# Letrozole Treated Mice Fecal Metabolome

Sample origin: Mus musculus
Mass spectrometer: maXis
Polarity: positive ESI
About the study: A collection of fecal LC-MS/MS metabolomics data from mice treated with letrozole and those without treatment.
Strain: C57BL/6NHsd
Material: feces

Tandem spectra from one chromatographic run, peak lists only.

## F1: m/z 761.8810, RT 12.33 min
99.076[337]
115.070[525]
117.086[991]
133.084[210]
157.120[555]
173.112[192]
175.131[810]
176.132[170]
177.117[194]
179.112[236]
186.119[290]
206.133[193]
215.145[229]
233.169[999]
235.156[190]
244.163[271]
273.186[338]
291.213[275]
302.209[331]
332.217[172]
389.251[358]
409.768[173]
438.280[170]
445.228[222]
446.239[160]
447.291[485]
449.272[197]
468.301[157]
496.331[251]
497.322[173]
505.332[504]
563.376[476]
621.415[291]
679.463[343]
737.503[305]
739.490[210]

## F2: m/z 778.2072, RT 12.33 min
99.077[313]
115.073[331]
117.087[567]
133.082[155]
151.082[143]
157.119[628]
158.123[158]
159.136[336]
173.113[152]
175.130[999]
197.111[229]
215.159[195]
226.948[329]
233.171[468]
273.185[206]
291.218[230]
345.206[187]
349.256[232]
377.210[203]
389.248[201]
391.226[178]
435.256[224]
447.291[308]
461.288[274]
467.334[148]
490.815[151]
505.336[165]
525.356[194]
548.358[156]
609.387[170]
621.414[148]
635.423[141]
679.475[139]
725.473[197]
737.500[149]
778.200[286]

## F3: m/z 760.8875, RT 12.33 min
99.075[195]
101.091[179]
115.071[420]
117.087[701]
157.120[633]
159.133[170]
175.131[887]
176.131[149]
177.110[176]
186.126[161]
197.110[146]
215.144[171]
233.174[999]
255.152[182]
273.185[141]
290.726[145]
291.217[270]
313.189[145]
349.255[153]
389.263[140]
407.289[128]
409.269[232]
445.229[149]
447.289[262]
448.297[128]
467.309[178]
468.299[139]
496.333[143]
505.335[213]
525.348[143]
554.376[150]
563.365[233]
621.425[167]
679.455[260]
737.500[328]
739.484[140]

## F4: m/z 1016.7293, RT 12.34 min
87.041[147]
99.074[406]
115.071[310]
117.084[249]
137.104[133]
157.117[199]
159.133[273]
175.132[472]
186.121[398]
206.135[151]
225.156[145]
233.179[259]
244.167[457]
262.198[139]
270.712[140]
273.183[222]
291.219[253]
332.226[180]
389.175[145]
389.248[230]
389.277[137]
473.866[144]
505.342[130]
684.841[133]
732.576[176]
737.487[137]
777.288[156]
795.529[251]
848.636[153]
919.945[134]
1008.224[156]
1013.262[168]
1013.760[500]
1014.255[475]
1014.761[499]
1016.729[999]

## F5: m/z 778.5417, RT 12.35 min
87.040[247]
99.077[282]
115.071[473]
117.086[999]
133.081[149]
157.119[592]
175.129[890]
176.131[201]
186.123[297]
197.115[186]
215.148[209]
233.174[597]
244.162[270]
262.193[150]
277.195[168]
331.229[302]
367.270[142]
375.233[150]
377.213[164]
383.254[196]
389.257[177]
447.296[285]
493.302[167]
505.335[222]
525.353[200]
551.331[186]
606.400[161]
607.406[152]
609.378[153]
665.430[155]
667.415[161]
680.471[149]
723.489[198]
725.467[238]
737.504[231]
778.540[346]

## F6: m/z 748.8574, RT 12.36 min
99.073[141]
115.069[377]
117.086[859]
133.081[183]
157.122[182]
175.129[999]
176.133[147]
177.106[191]
191.128[164]
199.124[146]
215.144[127]
226.946[189]
233.173[559]
234.178[230]
239.150[186]
243.159[185]
255.153[163]
273.189[251]
291.211[202]
292.189[149]
310.205[295]
337.107[157]
375.247[142]
409.270[128]
464.307[159]
489.316[144]
491.324[143]
505.333[275]
511.332[198]
521.330[162]
563.376[151]
624.930[132]
695.460[222]
737.493[312]
746.877[291]
748.858[203]

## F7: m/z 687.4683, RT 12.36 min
115.069[120]
117.090[206]
157.099[144]
157.120[245]
175.128[337]
186.120[292]
197.112[127]
215.142[218]
233.173[338]
244.161[158]
267.175[129]
273.182[227]
291.215[117]
302.206[182]
351.225[150]
371.240[156]
380.240[285]
389.250[410]
409.265[284]
409.770[219]
438.285[182]
447.288[340]
448.299[137]
467.308[186]
496.837[253]
503.320[119]
505.334[450]
506.334[114]
525.349[180]
563.380[357]
564.376[125]
621.417[284]
622.417[114]
679.461[344]
680.466[193]
687.469[999]

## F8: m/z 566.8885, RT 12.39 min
90.972[78]
147.006[114]
158.962[152]
218.916[76]
226.948[999]
249.119[61]
253.141[66]
261.128[69]
286.983[78]
294.935[66]
299.314[100]
327.333[70]
338.108[67]
365.128[103]
366.144[99]
409.266[69]
422.271[71]
423.256[91]
431.379[66]

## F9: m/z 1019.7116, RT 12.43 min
87.042[169]
99.074[141]
115.072[690]
157.189[146]
175.134[251]
226.947[169]
244.163[267]
291.216[269]
294.207[142]
302.226[156]
331.224[236]
348.760[135]
389.253[243]
438.297[138]
446.322[154]
485.343[136]
506.355[139]
546.849[157]
550.710[187]
563.378[189]
592.908[138]
619.397[171]
679.480[167]
720.440[138]
795.543[295]
796.545[233]
853.579[277]
911.630[202]
912.629[190]
1015.259[267]
1016.207[397]
1016.240[388]
1016.735[999]
1017.220[726]
1017.729[482]
1019.706[777]

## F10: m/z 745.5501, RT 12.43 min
108.080[173]
115.070[575]
117.086[521]
133.080[127]
157.120[331]
158.121[197]
159.138[138]
175.131[774]
186.122[266]
194.117[131]
205.139[117]
215.154[148]
226.947[190]
233.171[999]
252.156[208]
255.152[172]
267.178[180]
291.215[321]
302.208[228]
347.212[135]
349.256[200]
362.923[124]
380.243[118]
405.244[142]
419.262[186]
446.271[163]
447.298[133]
455.309[147]
520.312[121]
521.332[177]
545.367[177]
577.381[133]
621.414[133]
679.450[119]
695.445[122]
737.508[217]

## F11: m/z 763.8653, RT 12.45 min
99.076[160]
117.087[999]
157.120[640]
175.130[880]
186.114[133]
195.146[144]
215.146[416]
233.172[850]
245.153[169]
273.184[158]
273.202[159]
291.212[384]
302.211[139]
313.198[134]
331.223[150]
349.267[134]
389.251[294]
391.231[197]
409.275[157]
409.762[242]
410.249[222]
410.744[135]
429.276[159]
434.285[154]
439.278[234]
447.294[311]
496.322[204]
505.331[278]
525.351[153]
535.347[130]
563.374[265]
621.414[267]
679.458[277]
681.437[163]
737.513[137]
738.506[245]

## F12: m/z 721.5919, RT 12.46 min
89.055[64]
115.069[58]
118.093[73]
133.081[54]
159.034[69]
175.028[61]
175.126[63]
177.109[60]
183.211[53]
214.003[57]
216.918[73]
226.946[83]
233.022[90]
242.933[60]
313.198[73]
323.044[73]
335.201[75]
337.104[74]
379.234[62]
415.259[57]
431.774[61]
461.784[88]
467.301[118]
496.834[117]
543.000[55]
549.351[73]
586.367[60]
620.913[53]
634.429[63]
662.934[56]
691.227[78]
701.475[97]
701.831[70]
707.299[71]
707.417[62]
721.589[999]

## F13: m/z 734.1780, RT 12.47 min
115.070[414]
117.085[234]
133.084[178]
157.117[197]
175.129[999]
205.140[130]
215.161[142]
226.950[283]
233.169[409]
273.186[140]
289.204[125]
291.216[283]
293.197[191]
322.226[179]
337.101[221]
362.920[172]
365.134[210]
366.221[150]
380.235[151]
447.238[143]
447.295[160]
453.288[158]
460.297[178]
467.301[149]
477.308[149]
482.814[138]
491.316[141]
496.828[169]
503.328[149]
505.330[138]
525.371[163]
569.366[188]
621.419[321]
652.418[129]
709.459[273]
710.483[159]

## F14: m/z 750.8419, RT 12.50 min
117.089[153]
157.118[725]
175.128[370]
176.131[172]
186.122[325]
215.166[164]
233.171[357]
239.146[131]
251.185[149]
281.847[182]
310.203[131]
311.212[124]
373.235[150]
395.244[151]
405.251[140]
419.269[155]
425.302[120]
446.279[147]
447.280[217]
460.295[138]
475.301[127]
489.823[137]
505.335[154]
506.338[119]
521.327[208]
570.863[131]
590.380[180]
593.384[126]
607.404[149]
620.907[136]
621.419[200]
737.499[130]
748.618[127]
748.865[210]
749.192[211]
750.843[999]

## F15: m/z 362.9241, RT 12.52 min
95.046[73]
105.029[999]
105.086[66]
106.034[164]
107.036[89]
159.107[63]
163.071[264]
164.073[123]
207.099[54]
243.090[58]
244.102[40]
273.081[68]
283.209[44]
360.192[84]

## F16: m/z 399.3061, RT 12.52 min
87.973[52]
184.877[74]
278.131[56]
284.265[51]
311.289[59]
333.151[69]
337.066[102]
399.311[999]

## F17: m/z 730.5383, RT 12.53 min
99.078[184]
99.103[135]
101.090[189]
115.070[172]
117.087[999]
133.084[296]
157.118[213]
159.130[159]
175.128[677]
177.114[154]
186.127[258]
226.950[186]
233.172[905]
260.163[133]
273.200[215]
291.210[194]
298.869[132]
313.191[233]
337.098[158]
337.200[153]
343.212[163]
402.258[180]
407.295[187]
419.264[323]
430.916[263]
438.286[133]
467.304[192]
477.295[245]
482.314[276]
503.319[145]
505.333[299]
511.332[136]
535.340[185]
593.375[153]
651.426[210]
729.033[169]

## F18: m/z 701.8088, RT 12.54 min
99.076[133]
115.072[426]
117.089[408]
157.118[139]
173.114[130]
175.130[714]
215.146[133]
226.949[601]
233.170[334]
235.153[166]
239.134[131]
244.162[159]
291.217[178]
317.190[157]
337.101[258]
362.924[477]
364.244[136]
375.236[176]
380.239[251]
389.250[265]
430.911[439]
431.275[208]
433.272[165]
438.285[352]
447.297[164]
448.299[228]
460.298[169]
467.308[205]
489.312[132]
491.323[167]
549.359[225]
561.360[128]
563.376[129]
607.405[129]
665.444[210]
701.808[999]

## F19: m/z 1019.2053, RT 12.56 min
115.070[192]
175.129[193]
176.132[77]
206.139[85]
215.142[245]
233.179[234]
244.162[125]
264.180[107]
273.188[170]
293.204[125]
312.220[76]
313.201[77]
331.728[105]
355.206[81]
360.253[73]
382.959[102]
418.790[76]
446.269[69]
447.317[211]
505.332[114]
505.460[76]
506.343[70]
621.421[114]
738.520[153]
795.545[109]
803.849[94]
911.646[95]
912.630[81]
963.664[78]
1007.752[76]
1015.249[113]
1016.223[450]
1016.590[70]
1016.726[685]
1017.241[717]
1019.208[999]

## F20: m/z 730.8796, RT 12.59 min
99.075[398]
103.070[165]
108.081[275]
115.071[338]
117.087[678]
157.117[701]
159.137[185]
175.129[942]
186.119[374]
208.130[160]
215.160[190]
230.150[156]
233.172[999]
255.148[162]
259.163[233]
263.181[254]
277.179[182]
291.218[192]
349.260[307]
362.930[190]
380.246[216]
419.255[372]
424.273[182]
447.290[378]
477.307[189]
482.313[160]
496.830[200]
505.344[217]
535.340[213]
563.377[462]
621.424[291]
651.426[257]
665.442[159]
679.450[291]
680.460[219]
723.489[189]

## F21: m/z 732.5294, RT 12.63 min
99.077[463]
115.071[582]
117.087[999]
157.119[445]
172.104[241]
175.129[903]
186.121[450]
197.112[190]
201.126[260]
215.161[316]
224.169[168]
226.953[449]
233.171[752]
234.177[268]
263.182[338]
264.175[214]
291.214[609]
349.252[198]
362.924[255]
389.248[169]
407.304[274]
418.288[191]
419.258[236]
447.291[350]
453.286[187]
477.298[333]
505.331[266]
506.344[198]
511.843[199]
540.859[164]
563.376[280]
593.379[392]
621.422[225]
651.438[196]
679.466[269]
709.485[194]

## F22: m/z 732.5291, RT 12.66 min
101.092[201]
115.070[368]
116.075[223]
117.087[895]
157.117[429]
172.109[195]
174.123[173]
175.128[812]
186.119[491]
215.144[422]
226.948[308]
233.172[999]
234.175[220]
257.828[180]
259.172[188]
263.181[157]
288.189[183]
291.211[288]
361.223[254]
389.244[170]
419.263[319]
433.280[193]
447.287[220]
453.293[180]
482.817[204]
496.322[167]
505.335[276]
535.352[201]
563.376[206]
593.386[299]
621.424[274]
622.417[220]
651.428[269]
679.463[232]
709.467[402]
730.528[157]

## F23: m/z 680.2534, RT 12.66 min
117.087[43]
175.128[28]
337.103[474]
338.105[118]
365.134[999]
366.137[282]
367.141[33]
495.265[35]
505.335[23]
551.325[22]
563.383[25]
621.419[23]

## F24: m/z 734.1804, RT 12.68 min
99.076[184]
115.071[464]
117.088[748]
157.120[589]
159.137[186]
172.108[337]
175.129[999]
176.131[184]
197.107[194]
201.129[176]
215.144[188]
226.948[569]
233.174[898]
244.165[216]
259.171[185]
291.217[331]
294.938[230]
362.927[265]
371.245[190]
389.252[212]
395.251[207]
419.256[224]
429.277[177]
447.293[302]
448.294[174]
453.295[202]
477.301[287]
482.314[375]
482.815[174]
505.332[260]
549.359[177]
563.382[323]
593.388[255]
621.417[229]
651.430[290]
679.454[378]

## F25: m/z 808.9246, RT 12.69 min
99.076[424]
101.094[163]
115.069[291]
117.087[999]
133.080[186]
133.095[162]
157.120[648]
159.133[142]
175.130[679]
177.110[144]
191.125[151]
201.064[134]
205.144[156]
209.127[136]
216.146[183]
226.949[149]
233.173[607]
273.180[144]
291.217[228]
293.200[208]
405.243[139]
407.298[212]
419.262[195]
441.321[138]
447.291[162]
453.285[144]
505.346[178]
507.322[208]
541.344[150]
563.377[169]
588.422[153]
679.455[211]
691.488[150]
709.520[159]
737.509[146]
797.517[141]

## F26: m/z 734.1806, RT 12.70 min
99.074[277]
101.092[247]
115.071[658]
117.087[999]
157.119[963]
158.123[221]
175.130[825]
176.133[218]
186.119[350]
195.146[379]
215.142[774]
226.950[439]
233.172[555]
244.160[303]
259.170[324]
291.216[287]
302.201[224]
305.870[196]
361.219[234]
389.255[222]
395.252[295]
409.770[248]
419.259[212]
424.272[200]
433.268[191]
447.297[411]
453.291[260]
482.308[197]
505.332[374]
535.343[264]
563.380[517]
569.883[226]
593.384[207]
621.415[348]
651.420[199]
709.471[332]

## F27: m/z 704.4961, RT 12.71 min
99.076[29]
117.091[34]
141.099[20]
157.116[57]
159.134[21]
175.129[91]
177.108[30]
186.123[37]
215.165[31]
226.949[177]
231.160[21]
233.174[59]
234.173[26]
243.814[22]
291.217[21]
342.902[20]
362.926[49]
365.134[999]
366.137[124]
371.227[22]
418.747[20]
430.910[56]
437.306[20]
447.295[26]
467.312[23]
496.320[23]
505.327[23]
545.369[23]
554.882[27]
621.412[24]
679.454[28]
701.472[26]

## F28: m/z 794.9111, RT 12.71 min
99.078[207]
117.087[999]
157.118[241]
159.137[155]
175.128[574]
177.118[138]
204.149[191]
206.134[136]
233.170[602]
244.165[156]
258.162[131]
267.180[287]
273.177[142]
291.214[308]
291.852[126]
306.203[191]
339.221[220]
352.895[162]
357.767[126]
361.925[132]
389.243[145]
431.776[140]
447.291[137]
448.295[165]
459.805[148]
462.296[126]
488.863[155]
490.308[126]
563.374[126]
609.377[144]
613.402[149]
621.417[153]
635.400[134]
679.460[133]
695.453[220]
781.536[132]

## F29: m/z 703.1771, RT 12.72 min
99.076[93]
115.070[43]
117.086[149]
157.121[91]
175.128[185]
177.116[63]
186.119[42]
197.109[54]
215.160[80]
224.173[47]
226.948[228]
233.172[228]
273.183[82]
291.206[43]
323.776[42]
325.214[48]
331.218[47]
351.722[59]
362.921[155]
365.134[999]
377.210[50]
382.214[42]
409.266[48]
427.289[58]
430.911[155]
437.276[61]
438.292[104]
447.286[85]
448.322[44]
485.295[46]
489.331[42]
505.330[61]
506.335[67]
619.404[46]
621.414[66]
679.447[63]

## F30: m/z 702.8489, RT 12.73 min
87.041[105]
117.088[364]
157.119[208]
175.130[285]
177.116[116]
226.949[241]
228.811[80]
233.173[249]
233.273[82]
244.167[159]
247.832[148]
291.211[78]
294.937[102]
309.221[83]
313.195[107]
331.204[139]
362.925[204]
365.133[999]
366.132[80]
371.232[108]
380.235[99]
389.245[169]
407.303[97]
430.919[298]
447.292[248]
456.316[176]
467.806[164]
505.358[99]
506.340[148]
516.351[91]
563.372[92]
599.392[126]
614.453[82]
621.416[211]
622.419[93]
632.435[88]

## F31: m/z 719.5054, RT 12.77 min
99.080[435]
115.073[585]
117.086[999]
157.120[447]
159.136[318]
175.128[705]
186.119[539]
233.172[801]
244.159[507]
247.830[249]
273.186[436]
281.845[245]
291.218[374]
331.239[277]
335.215[248]
337.102[286]
349.254[291]
375.233[431]
389.251[307]
407.308[245]
429.284[334]
433.283[435]
447.289[375]
491.321[352]
505.326[297]
549.359[317]
550.364[434]
563.383[310]
576.385[281]
607.398[244]
608.404[307]
621.422[478]
665.437[324]
666.438[298]
679.459[340]
719.508[257]

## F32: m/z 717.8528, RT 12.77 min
87.039[167]
115.071[370]
117.086[634]
157.116[300]
175.130[999]
176.136[156]
177.109[148]
206.137[320]
215.143[305]
233.172[710]
234.175[175]
235.164[240]
273.183[379]
331.249[230]
389.248[269]
402.270[155]
407.298[193]
409.774[143]
431.283[239]
433.263[236]
447.285[217]
469.341[173]
491.321[200]
505.327[268]
544.877[148]
549.355[304]
562.369[174]
563.373[165]
576.391[143]
607.406[327]
608.411[168]
621.423[221]
639.475[158]
665.441[175]
679.456[252]
680.462[210]

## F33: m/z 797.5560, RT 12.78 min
81.026[191]
99.077[332]
115.071[466]
117.089[643]
157.117[518]
158.124[152]
159.135[202]
166.125[142]
175.130[999]
179.112[221]
197.113[167]
206.134[200]
215.147[256]
226.174[127]
233.171[622]
266.173[133]
295.205[167]
297.187[135]
349.254[162]
417.946[125]
447.291[163]
449.275[148]
467.304[196]
491.318[126]
505.862[131]
507.344[124]
521.323[132]
551.340[203]
583.396[183]
603.422[127]
665.461[142]
679.455[136]
723.479[199]
724.468[128]
753.498[131]
797.567[126]

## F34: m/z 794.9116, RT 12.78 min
99.077[159]
115.069[261]
117.087[436]
157.119[951]
159.135[137]
175.131[825]
185.114[123]
186.122[118]
191.127[118]
193.143[130]
195.144[126]
197.106[124]
215.159[172]
233.170[999]
264.175[158]
290.732[129]
291.215[240]
301.197[146]
307.729[142]
308.238[138]
319.179[122]
325.219[124]
336.200[123]
339.909[146]
349.256[229]
375.237[140]
460.797[129]
491.312[132]
521.332[123]
543.409[144]
555.375[128]
602.449[124]
679.454[134]
737.503[221]
783.499[135]
792.605[140]

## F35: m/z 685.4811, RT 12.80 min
87.039[273]
108.080[168]
115.072[634]
117.087[999]
157.116[325]
175.131[733]
185.114[178]
186.126[259]
215.146[310]
233.176[635]
252.184[197]
291.216[213]
294.940[168]
313.200[192]
331.209[268]
380.247[239]
389.248[830]
409.268[191]
438.289[213]
447.284[512]
458.311[247]
468.296[179]
468.809[185]
478.811[178]
487.321[209]
496.330[303]
505.335[249]
542.899[183]
561.361[282]
563.371[646]
564.365[271]
612.410[181]
621.410[226]
623.405[191]
677.449[186]
679.452[394]

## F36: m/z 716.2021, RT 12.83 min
87.041[201]
117.086[516]
157.117[489]
166.128[196]
173.114[234]
175.129[890]
215.142[222]
215.157[279]
233.173[999]
234.180[190]
244.163[181]
251.183[192]
273.184[223]
291.214[289]
331.217[157]
333.716[153]
337.106[215]
373.236[186]
375.234[301]
389.252[263]
398.276[158]
411.286[194]
433.277[247]
438.279[152]
447.290[483]
491.321[154]
505.332[269]
514.842[153]
549.357[221]
563.367[256]
583.398[166]
605.404[158]
607.398[185]
621.426[176]
622.427[182]
679.458[409]

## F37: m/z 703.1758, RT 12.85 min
99.075[77]
101.090[88]
115.072[110]
117.087[208]
157.119[309]
159.135[111]
163.072[84]
175.127[386]
186.121[147]
215.139[167]
215.156[129]
226.949[334]
233.173[412]
244.161[136]
291.215[157]
313.197[77]
338.102[76]
351.215[91]
362.922[221]
365.135[999]
380.248[102]
389.246[252]
409.269[85]
409.758[76]
430.908[136]
438.289[112]
447.290[373]
448.288[82]
467.805[128]
483.347[77]
505.331[340]
563.373[211]
564.379[83]
621.423[132]
622.413[146]
679.468[154]

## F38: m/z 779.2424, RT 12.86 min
115.070[369]
117.088[868]
157.115[185]
158.122[150]
159.131[207]
166.122[188]
175.128[999]
177.114[178]
195.115[161]
197.111[215]
205.142[297]
215.154[244]
216.129[144]
226.945[308]
233.171[910]
244.162[346]
248.166[145]
291.211[260]
292.221[251]
313.197[165]
363.909[175]
419.259[160]
438.285[152]
438.786[148]
447.299[217]
449.272[169]
453.296[192]
496.327[256]
505.332[176]
563.388[158]
621.413[270]
622.425[198]
679.450[204]
737.492[152]
737.509[179]
738.503[192]

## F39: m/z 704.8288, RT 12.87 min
99.074[65]
115.072[49]
117.087[168]
157.118[80]
175.130[124]
176.134[35]
186.119[58]
215.140[44]
215.161[34]
226.949[159]
233.173[129]
244.158[41]
255.155[31]
291.215[85]
302.204[33]
351.220[35]
362.923[67]
365.133[999]
366.136[78]
380.242[35]
389.248[45]
409.268[73]
430.912[63]
438.283[57]
447.290[95]
467.313[49]
467.807[47]
496.326[33]
505.330[103]
506.338[42]
563.379[72]
564.388[30]
619.400[40]
621.420[70]
622.417[31]
679.458[68]

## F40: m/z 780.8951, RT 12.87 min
99.074[464]
115.070[154]
117.086[864]
157.119[555]
175.128[999]
176.134[253]
186.120[158]
215.142[268]
215.163[210]
219.140[167]
226.953[174]
233.173[629]
235.154[228]
291.216[389]
306.205[153]
331.221[171]
342.715[164]
350.253[155]
380.239[216]
389.246[205]
407.291[149]
438.280[199]
447.287[189]
467.302[346]
467.805[193]
477.305[165]
496.324[157]
505.336[208]
507.312[153]
522.868[166]
525.363[186]
563.374[186]
603.426[171]
621.416[269]
680.462[183]
733.549[148]
